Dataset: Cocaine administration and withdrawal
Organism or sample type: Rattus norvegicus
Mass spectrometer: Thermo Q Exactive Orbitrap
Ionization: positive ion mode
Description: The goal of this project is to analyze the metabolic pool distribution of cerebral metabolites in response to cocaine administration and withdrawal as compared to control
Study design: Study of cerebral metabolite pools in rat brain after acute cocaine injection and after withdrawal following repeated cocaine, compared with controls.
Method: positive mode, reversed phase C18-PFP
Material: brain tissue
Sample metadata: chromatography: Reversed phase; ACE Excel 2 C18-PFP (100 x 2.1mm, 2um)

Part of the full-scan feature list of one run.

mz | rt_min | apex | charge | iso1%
752.6 | 4.93 | 4.5e4 | - | -
913.2 | 4.93 | 3.4e4 | - | -
804.5 | 4.93 | 3.3e4 | - | -
262.9 | 4.93 | 8.6e4 | - | -
253.1 | 4.93 | 8.5e4 | - | -
405.5 | 4.93 | 7.7e4 | - | -
376.1 | 4.93 | 7.6e4 | - | -
377.0 | 4.93 | 6.7e4 | 1 | 23
390.5 | 4.93 | 6.1e4 | - | -
265.0 | 4.93 | 5.4e4 | - | -
365.0 | 4.93 | 4.1e4 | - | -
408.0 | 4.93 | 4.0e4 | - | -
374.2 | 4.93 | 3.6e4 | - | -
812.8 | 4.93 | 3.6e4 | - | -
310.6 | 4.93 | 3.5e4 | - | -
410.3 | 4.93 | 3.5e4 | - | -
545.3 | 4.93 | 3.4e4 | 1 | 20
292.3 | 4.93 | 3.2e4 | - | -
176.2 | 4.93 | 3.2e4 | - | -
897.8 | 4.93 | 3.2e4 | - | -
271.0 | 4.93 | 3.2e4 | - | -
994.3 | 4.93 | 3.0e4 | - | -
296.4 | 4.93 | 3.0e4 | - | -
409.7 | 4.93 | 2.9e4 | - | -
379.0 | 4.93 | 2.6e4 | 1 | 25
947.1 | 4.93 | 2.6e4 | - | -
909.7 | 4.94 | 8.1e4 | - | -
969.6 | 4.94 | 4.2e4 | - | -
934.1 | 4.94 | 3.9e4 | - | -
404.2 | 4.94 | 3.7e4 | - | -
988.6 | 4.94 | 3.5e4 | - | -
278.1 | 4.94 | 2.8e4 | - | -
799.7 | 4.95 | 5.6e4 | - | -
270.0 | 4.95 | 4.2e4 | - | -
863.7 | 4.96 | 2.9e4 | - | -
505.7 | 4.96 | 4.3e4 | - | -
113.2 | 4.96 | 2.9e4 | - | -
971.1 | 4.96 | 2.8e4 | - | -
505.5 | 4.97 | 4.6e4 | - | -
952.6 | 4.97 | 3.0e4 | - | -
981.9 | 4.98 | 6.7e4 | - | -
299.3 | 4.98 | 4.7e4 | - | -
935.1 | 4.98 | 3.1e4 | - | -
179.2 | 4.99 | 1.0e5 | - | -
937.0 | 4.99 | 4.8e4 | - | -
506.6 | 4.99 | 2.6e4 | - | -
451.2 | 4.99 | 6.4e4 | 1 | 31
498.2 | 4.99 | 4.4e4 | 1 | 49
343.2 | 5.00 | 4.0e4 | - | -
86.6 | 5.01 | 4.9e4 | - | -
250.1 | 5.01 | 3.8e4 | - | -
246.2 | 5.02 | 4.8e4 | - | -
326.4 | 5.02 | 1.0e5 | - | -
384.1 | 5.02 | 5.6e4 | - | -
163.2 | 5.02 | 3.6e4 | - | -
269.1 | 5.02 | 3.3e4 | - | -
195.9 | 5.03 | 8.8e4 | - | -
232.1 | 5.03 | 5.0e4 | - | -
215.1 | 5.03 | 4.6e4 | - | -
170.2 | 5.03 | 2.8e4 | - | -
264.0 | 5.03 | 2.7e4 | - | -
166.1 | 5.04 | 4.1e4 | - | -
221.2 | 5.04 | 2.7e4 | - | -
240.3 | 5.04 | 2.5e4 | - | -
300.2 | 5.05 | 7.2e4 | - | -
258.1 | 5.05 | 3.4e4 | - | -
241.2 | 5.05 | 3.0e4 | - | -
195.1 | 5.05 | 1.1e5 | - | -
484.0 | 5.05 | 3.4e4 | - | -
194.4 | 5.05 | 3.3e4 | - | -
220.1 | 5.05 | 3.1e4 | - | -
92.5 | 5.05 | 3.1e4 | - | -
248.1 | 5.06 | 6.9e4 | - | -
271.3 | 5.06 | 5.6e4 | - | -
447.1 | 5.06 | 5.4e4 | - | -
231.1 | 5.06 | 4.3e4 | - | -
599.5 | 5.06 | 2.5e4 | - | -
330.0 | 5.07 | 1.1e5 | 1 | 35
335.2 | 5.07 | 1.1e5 | - | -
239.2 | 5.07 | 8.8e4 | - | -
233.3 | 5.07 | 7.2e4 | - | -
558.3 | 5.07 | 5.1e4 | 1 | 38
533.5 | 5.07 | 3.7e4 | - | -
528.3 | 5.07 | 3.2e4 | - | -
198.1 | 5.08 | 9.8e4 | - | -
216.3 | 5.08 | 7.0e4 | - | -
563.5 | 5.08 | 5.0e4 | - | -
373.2 | 5.08 | 3.4e4 | - | -
333.3 | 5.08 | 3.3e4 | - | -
144.3 | 5.08 | 3.1e4 | - | -
342.2 | 5.08 | 3.1e4 | - | -
334.0 | 5.08 | 9.0e4 | - | -
389.2 | 5.08 | 7.7e4 | 1 | 37
391.3 | 5.08 | 7.2e4 | - | -
251.2 | 5.08 | 5.8e4 | - | -
299.2 | 5.08 | 5.8e4 | - | -
339.3 | 5.08 | 4.7e4 | - | -
284.1 | 5.09 | 9.8e4 | - | -
164.3 | 5.09 | 5.6e4 | - | -
525.3 | 5.09 | 5.0e4 | 1 | 41
